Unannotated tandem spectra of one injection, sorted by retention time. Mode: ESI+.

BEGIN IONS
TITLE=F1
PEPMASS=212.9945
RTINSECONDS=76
97.9945 12
106.9997 34
116.0058 21
117.0057 8
135.0520 12
135.0805 7
137.0012 100
138.0005 12
139.1280 6
144.0144 7
146.0067 92
147.0066 13
151.0416 7
154.0180 7
164.1474 7
175.9352 6
176.0081 36
211.0969 11
END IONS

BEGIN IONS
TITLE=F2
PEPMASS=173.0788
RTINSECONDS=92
82.9994 7
97.9950 55
106.9986 83
109.0620 7
111.0244 7
116.0046 100
117.0079 8
119.9190 7
130.0558 6
132.0044 6
137.0013 26
143.0092 6
143.9785 7
144.9889 8
145.1064 6
146.0072 60
150.0112 7
156.9562 9
END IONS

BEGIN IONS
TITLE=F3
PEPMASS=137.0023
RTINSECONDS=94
58.9888 13
86.8821 10
89.9792 9
91.0508 13
97.9948 66
99.9877 8
100.0058 9
101.0111 7
106.9689 10
107.0005 100
107.9952 9
108.9996 8
115.0166 7
116.0049 35
116.0476 8
118.9273 7
120.0027 10
125.0096 24
END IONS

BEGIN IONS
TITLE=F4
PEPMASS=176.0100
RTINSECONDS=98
75.9368 8
91.9932 8
97.9944 64
98.9916 23
101.0024 44
106.9990 69
109.9804 7
116.0048 100
117.0056 14
118.0672 8
124.9682 7
125.0104 13
126.0338 10
129.0680 7
136.9992 73
138.0018 9
146.0058 78
147.9997 12
END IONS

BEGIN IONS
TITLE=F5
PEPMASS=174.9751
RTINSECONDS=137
73.0937 8
97.8617 7
97.9945 79
98.9554 8
98.9958 8
99.9887 12
107.0001 100
107.9977 19
114.9417 8
116.0042 76
116.0710 9
117.0079 8
133.0296 8
137.0011 82
138.9973 8
146.0056 58
147.0050 13
156.9610 9
END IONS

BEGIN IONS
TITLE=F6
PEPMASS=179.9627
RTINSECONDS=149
85.9735 9
97.9680 6
100.0781 8
100.9269 7
101.0033 100
103.0007 15
117.9957 8
132.0009 6
134.9598 5
135.9560 7
140.0075 15
141.9543 6
147.9979 8
148.0867 8
152.9723 9
162.9751 17
163.1161 7
178.1168 7
END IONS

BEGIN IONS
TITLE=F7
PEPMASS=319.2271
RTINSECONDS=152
108.0500 8
127.8882 7
157.0282 7
160.0351 6
162.9727 100
163.9812 7
167.0565 7
172.9857 6
180.9839 25
181.0049 8
186.9541 6
204.9570 6
226.1635 6
240.9855 57
243.9827 6
258.9973 13
317.2092 6
319.2238 10
END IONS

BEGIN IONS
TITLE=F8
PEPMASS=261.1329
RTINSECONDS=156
83.9410 9
128.0636 9
131.0081 9
135.0779 10
143.9504 9
162.9708 10
165.0660 9
170.0690 9
181.0809 9
183.0388 10
199.9281 9
209.0024 9
215.0850 10
225.1050 9
241.1650 10
259.1173 13
259.1664 13
261.1307 100
END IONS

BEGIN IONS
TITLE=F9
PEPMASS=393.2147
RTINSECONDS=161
111.0430 58
132.9216 48
148.0818 65
165.0509 56
166.9740 56
205.0509 54
206.0495 48
208.0948 100
232.9535 52
247.2261 57
261.1185 69
278.0987 53
317.1309 68
333.6902 55
334.1339 55
373.1456 52
377.2317 60
391.1898 74
END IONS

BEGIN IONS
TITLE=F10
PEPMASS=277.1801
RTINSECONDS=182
113.0654 29
125.0591 24
142.0751 24
147.1128 31
161.1007 25
165.0306 29
175.1107 33
179.0636 24
198.0683 26
201.0999 34
210.0713 28
229.1632 25
230.1313 24
231.1438 38
232.0827 24
251.0932 25
275.1245 44
275.1636 100
END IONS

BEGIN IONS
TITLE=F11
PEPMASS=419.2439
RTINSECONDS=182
105.0662 12
139.0738 11
149.0935 21
184.9591 80
185.0955 12
186.9571 48
190.9755 13
203.0157 12
243.9733 13
248.1314 12
263.0550 11
330.1373 12
335.1498 13
381.4568 11
417.0880 13
417.1477 15
417.2211 33
419.2418 100
END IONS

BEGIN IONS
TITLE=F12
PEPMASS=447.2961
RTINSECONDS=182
172.0812 5
184.9606 5
219.1024 8
227.7705 5
280.0638 7
311.1384 6
327.1032 7
328.6528 6
407.0716 5
412.2842 9
413.2786 6
436.7111 7
439.2016 6
444.2333 6
445.1826 12
445.2154 11
445.2586 8
447.2910 100
END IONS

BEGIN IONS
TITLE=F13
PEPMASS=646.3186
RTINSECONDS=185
68.9499 11
174.8701 11
186.9596 18
199.1130 14
224.0456 20
244.1346 21
280.1101 21
283.0792 14
291.9947 14
344.1723 12
371.1264 12
377.2259 19
628.2970 100
629.3008 43
630.3080 42
631.3168 23
643.3079 17
644.2549 17
END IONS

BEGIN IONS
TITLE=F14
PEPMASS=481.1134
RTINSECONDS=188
121.0979 6
133.1041 10
147.1154 18
148.1190 6
153.0403 72
157.1014 6
169.1155 6
190.1295 6
229.0439 6
249.1470 20
250.1538 7
331.0686 9
381.1461 6
461.2616 7
478.2382 10
478.3117 10
479.2592 15
481.1086 100
END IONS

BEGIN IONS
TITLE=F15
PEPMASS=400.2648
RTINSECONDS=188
114.1278 18
149.0960 11
170.1196 13
186.1484 15
188.0542 15
213.0791 11
221.1309 16
233.1178 12
260.1653 14
311.1596 13
319.1942 12
321.1237 13
365.1090 19
383.2627 13
384.1749 14
385.2301 13
398.1890 17
400.2632 100
END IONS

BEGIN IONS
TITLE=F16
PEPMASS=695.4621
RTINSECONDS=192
184.9608 7
185.0082 8
186.9596 8
207.0165 9
251.1312 10
291.1310 9
311.1596 7
343.0916 7
352.2159 7
363.2236 9
371.1841 8
419.2494 7
454.2981 7
483.1177 12
675.3395 7
677.2891 8
692.3450 9
695.4558 100
END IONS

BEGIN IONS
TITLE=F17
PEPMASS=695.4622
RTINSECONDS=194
184.9566 20
237.0756 14
273.1499 11
291.1284 20
301.1765 13
335.1684 13
359.1860 12
359.2189 18
361.6948 12
365.0346 16
375.2290 17
420.1999 13
427.2083 12
495.2188 14
564.7712 12
652.0930 12
693.3585 12
695.4564 100
END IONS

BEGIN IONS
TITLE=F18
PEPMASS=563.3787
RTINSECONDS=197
136.0512 6
190.0142 6
204.1089 6
225.1053 7
249.0948 6
249.1373 6
251.1122 6
264.0663 6
282.1993 11
403.2302 6
405.2068 6
469.1577 6
494.0676 7
544.3612 6
560.3145 7
560.5030 7
561.3323 11
563.3750 100
END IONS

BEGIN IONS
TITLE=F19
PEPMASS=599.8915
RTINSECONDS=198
184.9586 100
185.9628 15
186.9572 74
187.9601 20
213.9833 18
241.9810 14
243.9781 27
257.1112 12
291.9896 14
389.1604 11
415.9317 13
425.9344 25
427.9315 32
429.9265 19
519.4942 17
597.2740 11
597.8941 13
599.8889 16
END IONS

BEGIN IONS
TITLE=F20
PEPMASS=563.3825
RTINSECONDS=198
120.0518 40
135.0803 42
171.1271 48
188.0414 46
193.0853 39
196.0221 38
205.0882 41
223.0765 39
237.9894 39
247.1387 38
295.1352 38
365.6910 38
372.1931 38
381.2937 43
385.2500 41
560.3158 39
561.2124 51
561.3266 100
END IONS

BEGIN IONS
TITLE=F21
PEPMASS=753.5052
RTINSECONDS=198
178.1248 58
179.1160 55
181.0853 53
191.0674 54
259.0902 54
267.0369 53
298.9424 54
373.1985 100
377.2275 76
389.2263 56
395.1586 54
398.2305 63
399.1484 55
417.2178 64
419.2409 79
519.2770 54
713.2898 59
751.3547 59
END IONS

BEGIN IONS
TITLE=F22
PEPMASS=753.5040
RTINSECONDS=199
138.0596 4
289.9988 8
300.2240 4
308.2249 5
333.1093 5
349.1824 7
361.2407 6
374.1656 6
385.2576 5
393.2237 5
403.2408 7
417.2238 6
460.1067 5
555.2997 5
606.7697 4
614.2818 7
695.0569 4
753.4944 100
END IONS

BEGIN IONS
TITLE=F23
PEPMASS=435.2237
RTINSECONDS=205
155.0719 12
183.0941 11
237.1246 14
244.0979 11
268.0593 10
286.1330 12
287.0984 10
311.0966 12
346.1175 11
375.0554 11
383.1772 11
389.2039 11
393.7044 11
396.1961 12
433.2194 33
433.2491 25
433.3081 11
435.2227 100
END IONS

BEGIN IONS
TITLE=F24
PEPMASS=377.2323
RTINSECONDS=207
117.0681 9
123.0777 9
185.0923 9
201.1290 13
217.1217 9
259.1450 15
268.0886 10
270.1389 9
292.0529 8
298.3443 8
316.0833 9
338.6570 10
358.2174 8
359.2186 16
375.1408 9
375.2105 36
375.2545 14
377.2296 100
END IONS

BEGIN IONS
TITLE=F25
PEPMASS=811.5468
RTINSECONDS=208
149.0620 8
155.1041 8
183.0322 9
247.1295 8
301.1731 8
346.2063 8
403.2462 10
404.2598 8
406.2373 9
477.3057 9
501.1175 9
501.1843 9
577.2252 9
585.2618 9
710.2798 9
809.3827 8
809.5068 8
811.5354 100
END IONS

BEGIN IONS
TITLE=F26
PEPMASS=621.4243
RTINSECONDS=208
95.0861 8
173.0513 7
241.1592 8
260.9678 7
266.9623 8
271.0227 10
289.1420 7
311.2545 8
381.1191 9
415.2557 8
417.1259 7
435.2861 8
448.1896 7
546.1367 8
582.6936 8
603.2355 11
619.3856 8
621.4203 100
END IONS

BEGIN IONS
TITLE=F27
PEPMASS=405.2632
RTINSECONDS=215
121.1008 7
142.0160 6
149.0960 6
249.1076 6
266.0753 7
269.2368 6
272.1246 6
277.0879 6
279.1489 7
291.7570 8
307.1218 7
336.1451 6
343.1581 9
385.2485 9
386.1279 7
402.2375 6
403.2440 41
405.2571 100
END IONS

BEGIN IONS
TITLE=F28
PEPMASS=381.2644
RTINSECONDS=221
109.0307 10
112.0478 10
137.1328 9
143.0709 12
154.1315 12
213.0878 11
257.0890 11
270.0374 11
299.0974 10
314.0359 12
322.1696 12
326.1324 11
346.0285 10
346.2544 15
369.0211 9
379.1590 11
379.3495 10
381.2594 100
END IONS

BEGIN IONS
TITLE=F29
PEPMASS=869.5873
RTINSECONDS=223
216.1198 8
259.2538 8
285.0954 9
338.1077 9
342.1266 9
354.0448 8
381.2643 16
403.2445 8
453.2257 10
471.0955 8
472.0592 8
485.1727 8
490.2269 9
575.2521 8
581.7044 8
625.3171 9
834.8251 8
869.5766 100
END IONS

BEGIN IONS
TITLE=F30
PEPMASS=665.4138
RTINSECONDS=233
148.0772 7
174.0240 6
218.1346 7
241.1964 7
251.1259 6
310.2330 15
337.1571 8
346.1731 6
365.2044 11
375.2204 7
377.2298 9
378.2032 7
380.2787 7
381.1698 7
419.2316 7
544.1854 7
607.3192 7
665.4076 100
END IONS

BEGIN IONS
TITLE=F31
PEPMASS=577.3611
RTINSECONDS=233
184.9597 6
216.1024 7
231.0806 7
233.0420 6
249.1485 6
274.1112 6
288.2492 12
310.2325 6
373.2117 7
384.1635 6
390.9688 6
419.2194 10
429.1341 6
463.5027 7
514.2288 8
562.2482 7
575.3212 8
577.3537 100
END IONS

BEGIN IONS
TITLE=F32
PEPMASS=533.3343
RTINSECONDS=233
135.0481 9
179.0692 9
218.0540 10
231.1372 27
232.1436 9
234.0792 9
271.1833 9
288.0502 9
327.2621 10
355.2432 10
357.2125 11
402.1245 10
440.3123 9
453.7303 9
514.2740 10
531.1815 12
531.3683 22
533.3276 100
END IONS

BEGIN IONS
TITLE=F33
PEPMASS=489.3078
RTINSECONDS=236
105.0733 6
136.9744 5
147.1076 6
149.0984 6
220.9357 6
255.1239 7
296.1791 6
300.0033 5
323.2672 6
331.1782 12
356.9152 9
415.2151 5
422.0476 6
446.2661 6
450.6829 5
487.2561 8
487.3122 11
489.3014 100
END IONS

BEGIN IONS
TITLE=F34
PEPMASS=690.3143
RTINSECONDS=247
182.0751 9
185.0708 9
191.1464 11
198.1374 9
200.9401 9
220.9330 8
223.9963 8
267.0491 8
268.0660 8
284.0986 8
284.1523 9
319.1938 8
325.1571 9
369.2510 8
458.2303 9
549.2310 15
580.1365 10
690.3079 100
END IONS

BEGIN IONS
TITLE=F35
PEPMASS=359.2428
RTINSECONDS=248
105.0551 5
121.0834 5
185.1087 6
192.8202 6
201.1602 5
212.9864 5
221.0247 5
266.2574 5
277.1511 5
279.1867 5
287.1425 5
312.1825 5
317.2026 6
327.6980 5
340.2706 5
349.1902 5
357.2003 16
359.2391 100
END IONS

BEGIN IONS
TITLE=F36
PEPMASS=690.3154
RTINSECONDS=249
133.1033 6
171.0337 6
179.1039 6
182.1288 6
183.0781 6
196.0977 6
223.0709 6
228.1375 6
243.0949 6
344.1804 6
354.1800 5
372.1477 5
430.1464 6
459.2480 9
549.2227 10
605.3104 7
688.5287 6
690.3075 100
END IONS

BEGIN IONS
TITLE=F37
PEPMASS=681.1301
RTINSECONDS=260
113.8435 10
121.0986 8
157.0558 8
220.1053 9
231.0956 9
275.1599 8
315.0828 8
343.1474 8
351.0540 93
352.0582 18
353.0534 100
354.0556 17
369.0685 24
425.1115 8
433.4984 9
472.6951 9
473.4873 8
679.4631 8
END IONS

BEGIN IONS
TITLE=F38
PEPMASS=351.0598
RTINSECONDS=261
136.0397 11
143.0686 11
148.0433 12
166.0935 11
207.0682 11
233.1887 12
233.8660 12
271.1230 10
293.1047 11
306.0800 13
313.1992 11
327.1720 10
333.1893 12
336.1201 13
348.2868 11
348.7141 10
349.1974 45
351.0557 100
END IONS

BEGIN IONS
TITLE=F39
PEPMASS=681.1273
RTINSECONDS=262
113.0634 9
259.0873 8
324.8938 8
344.0657 7
349.1230 10
351.0556 74
352.0611 16
352.1103 11
353.0535 100
354.0553 28
355.1395 10
369.0641 17
371.0638 11
372.0626 10
392.0771 9
420.2222 8
632.7443 10
653.5219 8
END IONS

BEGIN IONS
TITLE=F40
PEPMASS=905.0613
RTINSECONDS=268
211.1082 4
225.0367 5
233.7563 5
262.1360 4
271.1277 6
325.3170 4
351.0498 10
463.0210 83
464.0246 25
465.0174 100
466.0214 23
467.0197 20
469.2656 5
503.2401 5
520.2118 5
608.1085 4
658.7824 5
827.7499 4
END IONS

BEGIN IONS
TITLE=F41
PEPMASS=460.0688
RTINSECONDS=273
143.0685 36
147.1269 39
157.0009 38
157.0942 47
167.0668 50
168.9887 39
171.0283 39
171.0818 43
188.1589 42
219.1054 47
232.1344 44
249.1470 100
261.1542 40
271.1281 90
352.0565 49
392.1854 52
428.2108 38
460.0658 49
END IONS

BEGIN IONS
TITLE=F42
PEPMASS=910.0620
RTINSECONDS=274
165.0588 2
271.1315 4
353.0544 2
425.5135 2
463.0224 16
464.0215 13
465.0183 100
466.0233 21
467.0150 21
468.0251 3
907.0563 2
END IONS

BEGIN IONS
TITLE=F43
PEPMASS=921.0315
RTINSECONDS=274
121.0986 9
168.0174 8
207.1396 9
211.1487 9
213.1604 9
303.2279 8
314.2425 8
465.0142 9
477.2229 8
478.9929 100
479.1595 9
479.9919 17
480.9919 99
481.9946 22
482.0507 10
482.9940 26
789.9740 10
921.0261 9
END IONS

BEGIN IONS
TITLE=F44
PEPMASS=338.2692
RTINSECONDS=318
165.0181 21
183.1023 20
189.0035 18
245.0691 22
250.1107 25
258.1062 22
258.2768 100
259.2783 21
261.1737 19
265.0021 21
290.0634 20
303.0966 20
315.1606 28
316.1295 19
322.1770 23
329.1369 19
336.1450 20
336.2333 20
END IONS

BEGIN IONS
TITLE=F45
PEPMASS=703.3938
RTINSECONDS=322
99.0426 3
101.0250 3
229.0687 6
229.2267 3
239.2298 4
243.0843 5
313.2747 12
314.2719 5
497.3055 18
498.3052 9
505.7481 3
521.7338 3
527.8154 3
567.4509 4
599.0881 3
700.7335 3
701.3936 4
703.3851 100
END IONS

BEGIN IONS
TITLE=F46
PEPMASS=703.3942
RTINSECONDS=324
226.9487 5
229.0974 4
307.1292 3
310.1955 4
313.2768 6
314.2783 4
403.1666 4
447.1459 5
449.1517 3
459.1644 4
497.3127 8
499.3065 5
613.1797 3
616.7825 4
685.0293 3
698.2708 4
701.3689 4
703.3867 100
END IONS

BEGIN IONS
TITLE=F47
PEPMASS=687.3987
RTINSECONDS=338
148.0459 3
179.0667 5
192.0722 3
219.0941 3
281.1447 3
297.2801 3
313.2710 12
407.7034 3
431.1532 4
435.2911 3
482.6607 3
497.3076 13
498.3105 9
554.5132 3
669.3778 7
684.8839 5
685.3879 4
687.3909 100
END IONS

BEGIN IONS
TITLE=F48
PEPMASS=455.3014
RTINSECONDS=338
123.0823 9
154.0873 12
173.0987 8
185.1007 9
193.1521 8
235.0854 11
272.9826 9
307.0875 9
349.1533 8
358.1803 9
372.1672 8
396.2760 8
401.2037 8
415.2244 9
415.6743 8
439.3048 8
453.2520 9
455.2999 100
END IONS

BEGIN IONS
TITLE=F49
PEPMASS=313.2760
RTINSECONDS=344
111.1168 6
122.0644 6
135.1178 8
138.1418 8
149.0648 7
151.0394 7
151.1446 7
174.9339 7
198.0452 7
199.7742 8
226.1104 8
235.1404 6
254.0037 7
266.1604 7
273.1604 7
282.1234 6
311.2483 6
313.2715 100
END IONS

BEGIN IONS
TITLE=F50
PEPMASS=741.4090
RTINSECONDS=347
82.1063 4
139.0578 4
237.0392 5
239.2330 4
243.0810 7
313.2752 17
351.1702 4
357.1228 6
377.1596 4
395.2229 4
476.3289 5
497.3052 19
498.3052 8
535.7190 5
579.3691 6
731.4614 4
739.3804 8
741.4014 100
END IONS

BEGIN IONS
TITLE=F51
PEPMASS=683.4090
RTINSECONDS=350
191.0699 42
192.0692 49
203.1975 17
313.2723 100
314.2736 43
367.2763 16
368.2877 30
416.1445 17
422.2360 15
497.3004 23
502.3570 22
503.3363 29
504.3421 16
521.3533 32
631.3635 16
643.7753 15
665.4144 18
681.3907 25
END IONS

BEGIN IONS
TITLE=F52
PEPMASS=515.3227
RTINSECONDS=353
95.0901 4
136.1466 3
153.0219 3
168.0614 3
177.1278 3
185.0112 4
203.0477 3
252.2366 3
313.2695 5
314.0524 3
314.2831 3
376.7728 3
380.2303 3
411.3074 3
415.2063 3
479.2212 3
495.6533 3
515.3163 100
END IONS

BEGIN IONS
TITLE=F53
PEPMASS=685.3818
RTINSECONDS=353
109.0683 5
138.0948 5
161.0970 6
312.1169 6
313.2703 18
314.2779 7
316.2924 6
385.1512 7
429.1310 6
431.1521 7
437.3276 7
451.3343 6
497.3027 15
498.3188 9
503.3365 7
577.3262 6
683.3917 6
685.3772 100
END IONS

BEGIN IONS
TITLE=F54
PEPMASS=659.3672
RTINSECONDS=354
139.1493 3
313.2741 19
314.2784 5
331.2834 7
403.1205 5
411.3054 3
465.3204 3
476.3157 3
477.3158 3
483.3298 4
497.3073 14
499.3052 3
537.3002 3
601.3123 2
641.3550 6
657.2931 3
657.3806 4
659.3608 100
END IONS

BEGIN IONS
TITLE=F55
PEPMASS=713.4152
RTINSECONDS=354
282.0964 10
295.1120 10
295.1359 10
313.2735 29
394.1751 10
439.3104 11
457.1655 11
464.7209 11
466.1935 10
471.2173 10
497.3102 17
498.3125 13
515.3157 13
528.8363 11
621.2567 11
698.3448 10
711.3812 12
713.4060 100
END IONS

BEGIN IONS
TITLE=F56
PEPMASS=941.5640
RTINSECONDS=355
301.1183 3
313.2693 7
414.1014 3
480.3156 3
515.3209 3
655.3914 4
656.3546 3
700.4131 3
729.3990 13
730.4053 8
732.4181 3
769.4483 3
869.5021 4
870.4957 3
923.4636 3
934.8831 3
939.5422 3
941.5548 100
END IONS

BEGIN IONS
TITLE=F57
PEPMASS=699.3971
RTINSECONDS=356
127.0437 12
201.0757 13
265.0315 11
313.2719 43
314.2759 18
365.1174 10
401.0203 13
401.1494 16
443.1469 12
497.3084 79
498.3025 13
498.6800 12
539.3142 10
539.3471 16
613.3531 25
696.3740 11
697.3800 23
699.3900 100
END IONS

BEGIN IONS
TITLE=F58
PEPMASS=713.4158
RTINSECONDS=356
97.0329 48
121.0632 34
142.0779 40
161.0643 46
163.0658 34
255.0259 34
277.1380 38
295.1633 36
295.2022 41
308.2639 34
313.2697 40
387.1812 34
449.3623 37
458.7169 35
497.3066 100
498.3089 48
668.3498 40
695.3660 41
END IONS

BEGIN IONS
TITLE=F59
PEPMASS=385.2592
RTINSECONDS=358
100.0733 4
152.9949 4
187.1478 4
208.1495 4
212.2060 4
299.0477 4
325.1705 4
345.1749 4
345.7034 4
364.6839 4
365.6689 4
370.7134 4
373.2621 4
379.2028 5
382.2628 4
383.2523 4
383.2779 5
385.2566 100
END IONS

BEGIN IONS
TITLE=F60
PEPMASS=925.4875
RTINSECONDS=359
158.1078 3
239.2319 5
313.2693 6
314.2723 5
318.0824 4
403.2151 4
429.2953 4
431.9451 3
497.3056 4
677.9720 9
789.9791 11
791.0056 5
922.0081 100
922.4416 3
922.5862 5
923.0091 41
923.4139 5
923.4642 5
END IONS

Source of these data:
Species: Cyanobacteria
MS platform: maXis
Preparation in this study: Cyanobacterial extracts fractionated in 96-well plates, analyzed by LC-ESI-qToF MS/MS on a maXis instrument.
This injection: method: LC-ESI-qToF MS/MS, maXis
Project: Cyanobacteria
MassIVE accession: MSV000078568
